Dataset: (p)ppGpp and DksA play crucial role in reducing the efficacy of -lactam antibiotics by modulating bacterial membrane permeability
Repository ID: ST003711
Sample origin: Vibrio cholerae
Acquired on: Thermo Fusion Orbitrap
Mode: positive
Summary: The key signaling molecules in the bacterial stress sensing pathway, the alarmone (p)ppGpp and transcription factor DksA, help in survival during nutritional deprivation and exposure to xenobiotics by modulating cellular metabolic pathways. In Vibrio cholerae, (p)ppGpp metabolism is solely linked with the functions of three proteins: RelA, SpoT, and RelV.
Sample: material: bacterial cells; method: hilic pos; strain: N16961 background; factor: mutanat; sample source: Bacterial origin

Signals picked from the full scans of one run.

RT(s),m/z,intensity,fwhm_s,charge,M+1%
422,330.8188,2.4e5,7,-,-
422,320.8767,2.4e5,7,-,-
422,313.2139,2.3e5,12,1,18
422,336.8905,1.8e5,7,-,-
422,274.8523,1.8e5,7,-,-
422,472.8043,1.7e5,7,-,-
422,238.9134,1.5e5,7,-,-
422,530.8278,1.5e5,7,-,-
422,308.8498,1.4e5,7,-,-
422,192.9066,1.4e5,7,-,-
422,472.7856,1.3e5,7,-,-
422,299.1983,1.3e5,12,1,19
422,96.9278,1.2e5,9,-,-
422,630.7838,1.2e5,7,-,-
422,374.8087,1.2e5,7,-,-
422,486.8377,1.2e5,7,-,-
422,334.8735,1.0e5,7,-,-
422,222.8996,9.9e4,7,-,-
422,276.8680,9.0e4,7,-,-
422,114.8928,8.5e4,9,-,-
422,532.8068,7.3e4,7,-,-
422,310.8473,7.2e4,7,-,-
424,528.8481,5.9e5,5,-,-
424,416.8555,1.8e5,7,-,-
426,218.9433,4.1e6,7,-,-
426,316.9204,2.7e6,7,1,6
426,300.9464,2.5e6,5,-,-
426,398.9235,9.4e5,5,-,-
426,414.8973,6.5e5,7,-,-
426,274.9097,5.5e5,5,-,-
426,302.9046,2.9e5,5,-,-
426,78.9558,1.8e5,5,-,-
426,512.8743,1.6e5,5,-,-
428,284.9725,6.5e6,5,1,6
428,366.9755,3.1e6,5,1,8
428,202.9693,2.7e6,7,-,-
428,448.9786,1.8e6,7,-,-
428,308.9336,9.4e5,5,-,-
428,530.9815,9.3e5,7,-,-
428,242.9618,9.0e5,5,-,-
428,390.9366,6.2e5,5,-,-
428,270.9567,6.0e5,5,-,-
428,120.9663,4.9e5,7,-,-
428,472.9397,4.3e5,5,-,-
428,546.9555,3.8e5,5,-,-
428,352.9598,2.3e5,5,-,-
428,628.9586,2.1e5,5,-,-
428,434.9629,1.8e5,5,-,-
429,681.9405,8.5e4,5,-,-
429,763.9438,8.4e4,7,-,-
429,210.9566,8.0e4,11,-,-
429,505.9546,7.6e4,7,-,-
431,250.9491,4.8e5,12,-,-
431,808.9392,3.8e5,19,1,17
431,644.9330,3.7e5,16,1,11
431,332.9522,3.6e5,12,-,-
431,726.9361,3.4e5,18,-,-
431,509.9480,3.1e5,16,-,-
431,632.9524,2.9e5,16,-,-
431,562.9300,2.9e5,16,1,12
431,496.9583,2.6e5,16,-,-
431,622.9513,2.1e5,14,-,-
431,578.9614,2.0e5,18,-,-
431,540.9481,1.8e5,14,-,-
431,360.9470,1.7e5,18,-,-
431,414.9553,1.6e5,16,-,-
431,278.9441,1.5e5,21,-,-
431,704.9544,1.4e5,19,-,-
431,144.9849,1.4e5,30,-,-
431,212.9723,1.2e5,19,-,-
431,458.9450,1.1e5,16,-,-
431,678.9303,9.6e4,14,-,-
431,603.9315,9.5e4,11,-,-
431,751.9632,8.8e4,12,-,-
431,514.9247,8.8e4,16,-,-
431,521.9285,8.5e4,11,-,-
431,587.9570,8.5e4,7,-,-
431,80.9480,8.3e4,14,-,-
431,268.9155,8.0e4,11,-,-
431,760.9329,7.8e4,9,-,-
431,592.4526,7.8e4,12,-,-
431,240.9673,7.8e4,19,-,-
431,596.9275,7.4e4,16,-,-
433,104.9924,1.4e7,30,1,2
433,226.9879,3.1e6,30,1,5
433,516.9869,5.0e5,30,1,15
433,244.9540,3.8e5,21,-,-
433,673.9540,3.3e5,16,1,9
433,714.9557,3.0e5,16,-,-
433,550.9494,2.7e5,18,-,-
433,591.9510,2.6e5,18,1,9
433,755.9572,2.6e5,21,1,13
433,524.9533,2.3e5,28,-,-
433,606.9564,2.2e5,23,1,17
433,90.9768,2.2e5,28,-,-
433,572.9650,1.9e5,26,-,-
433,442.9503,1.9e5,21,-,-
433,837.9603,1.9e5,26,-,-
433,654.9676,1.8e5,26,-,-
433,408.9602,1.8e5,28,-,-
433,326.9571,1.6e5,28,-,-
433,890.9425,1.6e5,16,-,-
433,695.9672,1.6e5,21,-,-
433,390.9940,1.5e5,30,-,-
433,685.9345,1.4e5,11,-,-
433,531.9611,1.4e5,19,-,-
433,786.9575,1.4e5,18,1,19
433,468.9464,1.3e5,16,-,-
433,852.9654,1.3e5,28,1,29
433,246.9511,1.2e5,19,-,-
433,376.9421,1.1e5,12,-,-
433,715.4574,1.1e5,18,-,-
433,919.9633,9.6e4,26,-,-
433,518.9662,9.0e4,14,-,-
433,748.9490,9.0e4,11,-,-
433,674.4560,8.7e4,14,-,-
433,950.9639,8.5e4,14,-,-
433,934.9691,8.2e4,25,1,28
433,633.4543,7.2e4,18,2,44
433,510.4497,7.2e4,9,-,-
433,789.9511,7.1e4,12,-,-
433,838.4621,7.0e4,21,-,-
434,186.9954,2.3e7,30,1,4
434,292.9597,3.7e6,30,1,6
434,374.9628,2.9e6,30,1,7
434,456.9658,2.3e6,30,1,10
434,336.9859,1.2e6,28,1,8
434,172.9798,5.3e5,28,-,-
434,472.9971,2.4e5,30,-,-
434,621.4735,2.2e5,26,-,-
434,796.9587,2.1e5,21,1,18
434,770.9624,1.7e5,28,1,22
434,490.9631,1.5e5,28,-,-
434,878.9617,1.4e5,18,-,-
434,613.9639,1.2e5,25,-,-
434,767.9375,1.1e5,12,-,-
434,660.9646,8.9e4,19,-,-
434,756.4593,8.5e4,26,-,-
434,704.9794,8.5e4,26,-,-
434,350.9186,8.4e4,16,-,-
434,797.4607,7.6e4,21,2,49
434,849.9410,7.6e4,11,-,-
434,972.9456,7.0e4,16,-,-
436,254.9829,3.1e6,28,1,5
436,271.0024,5.0e5,28,1,7
436,501.9954,1.3e5,26,-,-
438,418.9890,1.3e6,28,1,11
438,688.9593,2.1e5,28,1,18
438,268.9441,9.3e4,10,-,-
438,859.9735,7.5e4,25,2,59
440,538.9688,3.3e6,28,1,11
440,702.9747,2.4e6,28,1,15
440,497.9674,6.3e5,28,1,7
440,829.0042,4.0e5,26,-,-
440,560.9820,3.6e5,25,1,14
440,580.4722,2.1e5,26,2,35
440,703.4766,1.9e5,26,-,-
440,498.4690,1.7e5,26,-,-
440,908.4844,9.5e4,23,-,-
442,268.9985,4.3e7,30,1,7
442,351.0017,2.3e7,28,1,9
442,620.9718,2.9e6,28,1,13
442,784.9778,1.8e6,26,1,18
442,866.9810,1.2e6,26,1,19
442,500.9919,1.1e6,26,-,-
442,582.9950,9.1e5,26,1,15
442,664.9980,7.8e5,26,1,16
442,579.9704,7.0e5,28,1,10
442,661.9733,5.6e5,26,1,13
442,747.0012,5.5e5,26,1,22
442,743.9764,5.1e5,25,1,15
442,825.9795,3.3e5,26,-,-
442,519.9803,3.3e5,25,1,10
442,642.9847,2.9e5,23,-,-
442,539.4706,2.3e5,26,-,-
442,744.4783,1.9e5,26,-,-
442,806.9912,1.9e5,23,1,17
442,736.9700,1.6e5,26,-,-
442,818.9732,1.5e5,25,-,-
442,993.0107,1.4e5,25,-,-
442,826.4814,1.4e5,25,-,-
442,777.9704,1.2e5,25,-,-
442,555.9675,9.2e4,25,2,37
442,766.4912,9.0e4,23,-,-
442,643.4868,8.9e4,25,-,-
442,900.9763,8.5e4,25,-,-
442,637.9714,7.4e4,25,2,43
443,433.0048,2.0e7,26,1,11
443,598.0140,1.8e6,25,-,-
443,948.9843,5.8e5,26,1,23
443,601.9833,3.0e5,25,2,36
443,683.9866,2.6e5,25,1,18
443,754.0091,2.6e5,18,1,16
443,724.9880,2.1e5,25,1,20
443,662.4751,1.9e5,26,-,-
443,785.4796,1.7e5,23,1,20
443,774.0002,1.3e5,16,-,-
443,888.9947,1.2e5,21,-,-
443,978.5072,9.6e4,18,-,-
443,590.0029,9.5e4,18,-,-
